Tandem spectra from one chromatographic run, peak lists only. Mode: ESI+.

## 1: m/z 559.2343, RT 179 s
dominant (>70%): 559.235
major (30-70%): 335.092
minor (10-30%): 147.044, 175.038
trace (<10%): 246.968, 274.144, 201.034, 427.199, 311.139, 119.050

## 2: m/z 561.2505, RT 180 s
dominant (>70%): 561.250
major (30-70%): 335.092
minor (10-30%): 175.039, 275.075, 130.063, 130.049
trace (<10%): 194.049, 237.073, 202.007, 299.985

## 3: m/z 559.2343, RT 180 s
dominant (>70%): 559.234, 335.094
major (30-70%): 147.044, 175.039, 213.048
minor (10-30%): 187.038, 119.047, 286.147, 333.076, 281.082

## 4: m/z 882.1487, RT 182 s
dominant (>70%): 468.032
major (30-70%): 275.988, 378.026, 323.987
minor (10-30%): 307.998, 113.058, 390.003, 277.991, 215.969, 408.006

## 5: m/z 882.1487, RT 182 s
dominant (>70%): 468.031
major (30-70%): 378.023, 380.018, 305.980, 101.023, 390.003, 277.988, 408.009, 301.986, 288.978

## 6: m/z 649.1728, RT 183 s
dominant (>70%): 175.039
major (30-70%): 147.044
minor (10-30%): 119.047, 127.038
trace (<10%): 144.079, 120.078, 149.059, 131.046, 193.048, 233.959

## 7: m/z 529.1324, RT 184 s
dominant (>70%): 175.038
minor (10-30%): 159.043, 136.060
trace (<10%): 129.103, 305.082, 159.065, 147.044, 249.048, 319.080, 102.044

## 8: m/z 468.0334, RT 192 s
dominant (>70%): 147.044, 246.964, 131.047
major (30-70%): 173.975, 202.977, 137.062, 219.981, 157.980, 201.970, 189.972

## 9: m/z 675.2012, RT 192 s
dominant (>70%): 188.070
minor (10-30%): 145.075, 170.058
trace (<10%): 537.186

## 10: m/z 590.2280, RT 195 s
dominant (>70%): 249.037
major (30-70%): 203.098, 119.050, 127.037, 231.123, 349.003, 162.097, 175.040, 152.041
minor (10-30%): 306.074

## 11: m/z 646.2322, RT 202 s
dominant (>70%): 371.110, 175.039
minor (10-30%): 147.043
trace (<10%): 112.086, 127.075, 149.058, 105.070, 161.059, 378.154, 575.282

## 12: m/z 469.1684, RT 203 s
dominant (>70%): 232.070
major (30-70%): 185.041
minor (10-30%): 469.169, 291.069, 213.056, 307.134, 141.053, 247.104, 306.134, 264.171

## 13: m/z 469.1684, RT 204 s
dominant (>70%): 232.070
minor (10-30%): 201.056, 206.081, 307.134, 185.039, 139.075, 207.085, 147.044, 145.027, 218.049

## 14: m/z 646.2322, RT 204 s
dominant (>70%): 175.038, 371.112
major (30-70%): 147.045
minor (10-30%): 464.127, 275.023, 197.086
trace (<10%): 257.111, 242.178, 119.052, 105.070

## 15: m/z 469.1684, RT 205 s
dominant (>70%): 307.136, 232.069
major (30-70%): 207.085, 190.121, 306.129, 119.065, 174.030, 168.958, 206.081, 114.056

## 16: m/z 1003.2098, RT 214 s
dominant (>70%): 1003.205
minor (10-30%): 701.166, 329.106
trace (<10%): 674.151, 841.158, 489.056, 365.091, 452.210, 235.054, 473.651

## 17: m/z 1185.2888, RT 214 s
dominant (>70%): 339.084
major (30-70%): 303.049
minor (10-30%): 357.096, 383.076
trace (<10%): 231.028, 385.091, 384.081, 304.051, 559.141, 394.118

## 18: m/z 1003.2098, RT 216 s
dominant (>70%): 1003.205, 701.161
major (30-70%): 303.045, 711.005
minor (10-30%): 841.158, 401.045, 485.109, 114.101, 525.219
trace (<10%): 488.068

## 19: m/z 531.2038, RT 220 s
dominant (>70%): 369.153
minor (10-30%): 145.031, 355.203, 177.048, 131.050, 353.161, 203.051, 184.086, 289.114, 157.096

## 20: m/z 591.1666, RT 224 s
dominant (>70%): 203.051
minor (10-30%): 147.044, 163.036, 136.057, 255.108, 180.122, 292.148, 138.096, 214.121, 215.010

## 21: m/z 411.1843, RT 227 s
dominant (>70%): 154.082, 224.063, 167.018, 315.108, 161.099, 145.064
major (30-70%): 245.049, 257.049, 224.097, 276.123

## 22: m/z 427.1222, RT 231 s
dominant (>70%): 105.032
major (30-70%): 201.006, 137.021, 202.081, 165.094, 201.119
minor (10-30%): 176.961, 141.001, 112.086, 120.081

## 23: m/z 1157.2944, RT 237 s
dominant (>70%): 303.050
minor (10-30%): 311.090, 339.083, 157.049
trace (<10%): 177.056, 175.061, 417.101, 357.090, 145.048, 273.059

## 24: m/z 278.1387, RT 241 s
dominant (>70%): 136.061
major (30-70%): 189.077, 130.067
minor (10-30%): 148.107, 103.052, 100.073, 112.075, 166.127, 121.082, 118.064

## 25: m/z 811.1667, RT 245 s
dominant (>70%): 509.125
major (30-70%): 811.172
minor (10-30%): 117.033
trace (<10%): 370.102, 129.067, 432.039, 459.158, 339.148, 327.112, 429.273

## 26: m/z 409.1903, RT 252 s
dominant (>70%): 307.164
major (30-70%): 189.100, 101.058
minor (10-30%): 326.021, 167.033, 391.206, 107.060, 207.110, 157.038, 105.069

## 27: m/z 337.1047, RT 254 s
dominant (>70%): 118.064, 146.058, 150.093
major (30-70%): 170.057, 155.014
minor (10-30%): 119.046, 128.060, 132.077, 125.059, 276.110

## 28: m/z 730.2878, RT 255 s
dominant (>70%): 167.069
major (30-70%): 341.136, 187.073
minor (10-30%): 193.085, 175.038, 175.076, 207.065, 191.069, 309.106, 353.139

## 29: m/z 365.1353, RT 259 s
dominant (>70%): 122.103
major (30-70%): 136.061, 137.063, 137.046, 105.066
minor (10-30%): 147.095, 121.100, 203.051, 201.080, 304.159

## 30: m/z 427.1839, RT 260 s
dominant (>70%): 146.103, 144.079, 157.022, 158.107, 106.064, 107.084
major (30-70%): 248.067, 191.072, 186.056, 156.097

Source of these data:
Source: Oldenlandia diffusa
Mass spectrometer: 6545 Q-TOF LC/MS
Preparation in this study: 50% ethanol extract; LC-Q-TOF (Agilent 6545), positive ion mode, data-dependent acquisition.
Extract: 50% ethanol
Material: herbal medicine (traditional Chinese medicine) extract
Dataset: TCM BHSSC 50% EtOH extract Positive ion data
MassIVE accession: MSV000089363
